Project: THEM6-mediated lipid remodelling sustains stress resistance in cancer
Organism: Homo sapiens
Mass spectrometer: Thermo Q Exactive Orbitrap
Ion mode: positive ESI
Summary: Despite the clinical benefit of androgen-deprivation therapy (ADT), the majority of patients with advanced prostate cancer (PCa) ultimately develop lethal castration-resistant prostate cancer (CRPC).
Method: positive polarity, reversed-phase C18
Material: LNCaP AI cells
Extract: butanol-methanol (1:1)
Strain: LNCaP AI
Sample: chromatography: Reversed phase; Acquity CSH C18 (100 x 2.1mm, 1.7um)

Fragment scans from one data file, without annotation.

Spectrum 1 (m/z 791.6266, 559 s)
(763.3868, 333), (651.5471, 402), (604.2604, 309), (603.2019, 292), (186.0781, 2065),
(185.0770, 3584), (184.0735, 10000), (94.9387, 265), (66.0698, 276), (61.0142, 266)

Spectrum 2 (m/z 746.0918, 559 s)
(184.0734, 10000)

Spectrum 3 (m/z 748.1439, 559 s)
(186.0780, 236), (185.0770, 1619), (184.0735, 10000), (86.0965, 201)

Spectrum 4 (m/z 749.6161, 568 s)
(707.4944, 1147), (186.0779, 2654), (185.0771, 3535), (184.0735, 10000), (164.0087, 645),
(88.1122, 1859)

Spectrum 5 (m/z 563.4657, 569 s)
(563.4640, 10000), (323.8576, 909), (299.7513, 1020), (129.9389, 833), (97.1013, 825),
(87.9125, 769), (59.9401, 717), (57.0703, 734)

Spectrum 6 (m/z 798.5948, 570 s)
(657.5727, 284), (184.0735, 10000)

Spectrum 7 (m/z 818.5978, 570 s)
(775.5173, 390), (677.5445, 1735), (633.5812, 10000), (185.0768, 1166), (184.0734, 7124),
(164.0082, 1642), (158.8962, 355), (120.9658, 376), (97.1016, 327), (95.0856, 478)

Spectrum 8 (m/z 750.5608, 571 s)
(707.4976, 2076), (609.5185, 938), (587.5413, 440), (441.2381, 251), (184.0736, 401),
(164.0085, 2715), (120.9661, 998), (88.1122, 10000)

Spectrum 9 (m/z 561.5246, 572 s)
(485.2405, 7188), (456.8574, 6646), (307.3003, 7061), (268.3285, 6943), (195.7739, 6157),
(118.9917, 6934), (98.9877, 6641), (95.0855, 9370), (93.0703, 8809), (81.0701, 10000)

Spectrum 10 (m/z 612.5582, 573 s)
(465.4305, 9570), (446.0187, 9126), (423.0440, 10000), (121.9223, 8159), (121.0851, 8677),
(95.8640, 8169)

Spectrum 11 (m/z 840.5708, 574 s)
(633.5835, 793), (556.7670, 242), (402.4893, 237), (218.2043, 224), (207.9985, 3835),
(186.0786, 251), (185.0775, 1490), (184.0735, 10000), (125.0001, 228), (62.8876, 225)

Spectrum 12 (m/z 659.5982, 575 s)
(659.6044, 10000), (135.1176, 1431), (106.8439, 1084), (106.0651, 1631), (97.1012, 1176),
(83.0858, 1231), (81.0699, 1221), (71.8920, 1109)

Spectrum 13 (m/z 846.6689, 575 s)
(788.6131, 1276), (705.5810, 376), (661.6052, 2527), (660.6011, 774), (184.0735, 10000)

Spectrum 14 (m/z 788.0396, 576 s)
(184.0734, 10000)

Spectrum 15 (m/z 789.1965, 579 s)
(185.0771, 508), (184.0735, 10000), (86.0965, 211)

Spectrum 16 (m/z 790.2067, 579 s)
(186.0781, 280), (185.0770, 1536), (184.0735, 10000), (86.0965, 249)

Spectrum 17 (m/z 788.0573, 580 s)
(184.0735, 10000)

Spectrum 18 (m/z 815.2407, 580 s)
(185.0770, 543), (184.0735, 10000), (86.0965, 224)

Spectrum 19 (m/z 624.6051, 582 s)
(535.2867, 331), (308.7424, 322), (249.1495, 312), (159.9070, 292), (123.0707, 278),
(88.1119, 318), (80.0507, 278), (59.0607, 10000), (55.9553, 220)

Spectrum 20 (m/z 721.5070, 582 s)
(580.5349, 660), (559.6628, 563), (427.6890, 494), (408.9949, 537), (271.3099, 526),
(216.9403, 499), (184.0736, 4673), (59.0608, 10000)

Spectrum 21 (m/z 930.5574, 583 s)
(810.6077, 10000), (751.5247, 5645), (698.2648, 2019), (627.5361, 2356), (578.5842, 1475),
(415.6559, 1523), (392.8135, 1587), (191.1044, 1709), (157.9818, 1346), (146.9823, 2991)

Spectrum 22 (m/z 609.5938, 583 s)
(609.5886, 5127), (591.5834, 9873), (371.3635, 7090), (354.3377, 1562), (353.3523, 5864),
(343.3315, 7661), (325.3205, 6128), (310.3102, 10000), (282.2798, 9751), (88.0759, 1451)

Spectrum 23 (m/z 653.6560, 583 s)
(541.2401, 234), (417.0175, 204), (88.1123, 10000)

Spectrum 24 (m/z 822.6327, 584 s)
(822.6445, 320), (681.5811, 989), (184.0735, 10000)

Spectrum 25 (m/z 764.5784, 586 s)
(636.3567, 494), (264.2692, 678), (236.2368, 3638), (184.8796, 500), (184.0742, 1965),
(171.1736, 422), (102.1279, 10000), (84.8915, 414), (60.0811, 403), (59.0495, 401)

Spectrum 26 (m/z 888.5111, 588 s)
(884.8449, 285), (790.5343, 10000), (790.3978, 398), (629.2376, 237), (167.9790, 284),
(134.9916, 229), (82.9260, 219), (64.9484, 227)

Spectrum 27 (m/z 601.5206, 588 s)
(601.5193, 10000), (338.2363, 1016), (284.9856, 995), (133.0859, 1857), (95.0858, 1921),
(89.0599, 1898), (83.0857, 1301), (81.0703, 1313), (81.0363, 831)

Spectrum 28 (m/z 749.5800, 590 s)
(608.5606, 4006), (607.5573, 949), (606.5552, 881), (185.0771, 1281), (184.0735, 10000),
(88.1121, 202)

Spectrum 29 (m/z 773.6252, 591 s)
(633.5775, 298), (632.5702, 10000), (631.5669, 793), (185.0773, 365), (184.0736, 4270),
(109.1014, 350), (95.0856, 421), (83.0857, 416), (81.0701, 319), (69.0702, 311)

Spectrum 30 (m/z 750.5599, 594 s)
(186.0791, 300), (185.0769, 1146), (184.0734, 4375), (88.1122, 10000)
